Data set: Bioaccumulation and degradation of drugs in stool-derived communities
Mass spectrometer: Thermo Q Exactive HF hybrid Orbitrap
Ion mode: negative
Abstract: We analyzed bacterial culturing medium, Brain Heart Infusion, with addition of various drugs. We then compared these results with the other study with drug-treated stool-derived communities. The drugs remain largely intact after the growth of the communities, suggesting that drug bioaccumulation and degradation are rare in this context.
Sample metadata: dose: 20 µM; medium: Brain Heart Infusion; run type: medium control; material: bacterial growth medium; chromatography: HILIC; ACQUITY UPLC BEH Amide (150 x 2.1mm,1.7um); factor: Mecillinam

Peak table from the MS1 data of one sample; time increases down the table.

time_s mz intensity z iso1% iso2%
22 180.030 3.6e5 - - -
22 220.147 2.8e5 - - -
23 567.392 4.9e5 1 46 -
23 173.104 4.3e5 - - -
23 365.216 4.1e5 - - -
23 381.211 2.6e5 - - -
23 583.387 1.5e5 - - -
23 239.129 3.3e5 - - -
24 365.247 5.9e5 - - -
24 547.017 5.8e5 - - -
24 265.148 5.3e5 - - -
24 545.019 3.0e5 - - -
24 549.015 2.9e5 - - -
24 498.230 2.2e5 - - -
24 367.244 1.9e5 - - -
24 375.276 1.6e6 1 20 -
24 61.987 1.0e6 - - -
24 118.050 6.6e5 - - -
24 417.286 5.9e5 - - -
24 387.115 5.1e5 - - -
24 104.034 5.1e5 - - -
24 179.056 4.1e5 - - -
24 141.045 3.8e5 - - -
24 196.007 3.6e5 - - -
24 426.968 2.5e5 - - -
24 96.959 2.1e5 - - -
24 470.198 2.0e5 - - -
24 128.959 1.8e5 - - -
25 194.118 7.8e5 - - -
25 228.103 6.8e5 - - -
25 290.119 5.8e5 - - -
25 309.171 3.8e5 - - -
25 260.060 3.4e5 - - -
25 253.145 3.3e5 - - -
25 186.056 3.1e5 - - -
25 337.030 1.9e5 - - -
25 319.039 1.7e5 - - -
25 172.040 1.4e6 - - -
25 180.066 1.4e6 - - -
25 214.087 8.7e5 - - -
25 184.134 7.6e5 - - -
25 241.010 6.9e5 - - -
25 198.150 6.7e5 - - -
25 293.176 6.6e5 1 19 -
25 135.044 6.4e5 - - -
25 276.124 6.2e5 - - -
25 166.087 5.2e5 - - -
25 255.026 4.9e5 - - -
25 273.017 4.0e5 - - -
25 179.035 3.4e5 - - -
25 259.001 3.1e5 - - -
25 287.033 2.8e5 - - -
25 305.023 2.6e5 - - -
25 137.023 2.6e5 - - -
25 301.012 2.4e5 - - -
25 367.231 2.3e5 - - -
25 193.098 2.3e5 - - -
25 171.007 2.1e5 - - -
25 271.021 1.9e5 - - -
25 240.124 1.8e5 - - -
25 202.051 1.4e5 - - -
25 204.066 1.6e6 - - -
25 149.024 1.4e6 - - -
25 144.991 1.3e6 - - -
25 164.035 1.1e6 - - -
25 186.040 1.0e6 - - -
25 181.050 1.0e6 - - -
25 123.008 9.7e5 - - -
25 176.998 9.0e5 - - -
25 209.004 8.9e5 - - -
25 174.056 8.9e5 - - -
25 153.022 8.7e5 - - -
25 223.020 8.7e5 - - -
25 277.184 8.5e5 1 16 -
25 299.161 7.7e5 - - -
25 191.019 7.6e5 - - -
25 159.007 7.5e5 - - -
25 215.038 7.5e5 - - -
25 428.186 7.3e5 1 22 -
25 214.108 7.1e5 - - -
25 153.019 6.8e5 - - -
25 151.022 6.8e5 - - -
25 172.080 6.8e5 - - -
25 224.935 6.7e5 - - -
25 191.013 6.7e5 - - -
25 313.177 6.1e5 - - -
25 128.996 6.1e5 - - -
25 459.281 5.7e5 - - -
25 291.200 5.6e5 - - -
25 109.029 5.2e5 - - -
25 92.995 4.9e5 - - -
25 214.145 4.6e5 - - -
25 354.240 4.3e5 - - -
25 205.029 4.3e5 - - -
25 329.234 3.4e5 - - -
25 260.097 3.3e5 - - -
25 132.029 3.1e5 - - -
25 219.009 2.9e5 - - -
25 341.208 2.8e5 - - -
25 226.995 2.8e5 - - -
